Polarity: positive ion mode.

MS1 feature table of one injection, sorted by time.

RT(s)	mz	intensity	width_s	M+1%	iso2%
205	114.970	1.6e1	7	-	-
207	145.926	1.1e1	7	-	-
208	110.015	1.0e1	4	-	-
208	110.018	1.2e1	4	-	-
209	171.995	1.3e1	4	-	-
212	130.967	4.9e1	17	-	-
212	111.020	3.2e1	12	-	-
213	457.114	1.3e1	3	-	-
213	141.958	2.6e1	7	-	-
214	334.037	3.4e1	3	-	-
214	111.986	1.4e1	8	-	-
215	169.980	1.3e1	3	-	-
216	436.179	1.6e1	8	-	-
216	112.957	1.2e1	12	-	-
216	139.023	9.1e0	7	-	-
216	579.136	3.9e1	4	-	-
216	1162.288	3.8e1	2	-	-
216	680.065	3.4e1	3	65	-
216	327.203	1.5e1	2	-	-
216	318.032	1.0e1	4	-	-
217	608.104	4.6e1	2	51	-
217	1215.203	3.2e1	2	-	-
217	186.956	2.9e1	8	-	-
217	349.178	1.6e1	4	-	-
217	110.017	1.4e1	5	-	-
217	724.063	1.2e1	2	-	-
217	130.969	4.6e1	6	-	-
217	154.987	1.1e1	4	-	-
218	130.158	1.7e1	4	-	-
219	128.952	4.8e1	23	-	-
220	467.117	5.1e1	3	22	-
220	489.103	1.5e1	5	-	-
221	391.099	1.2e1	3	-	-
221	149.022	9.1e0	3	-	-
222	359.226	1.0e1	2	-	-
222	114.970	9.1e0	3	-	-
223	243.048	3.1e1	4	-	-
224	110.018	1.0e1	6	-	-
225	139.018	9.1e0	14	-	-
226	117.936	1.0e1	4	-	-
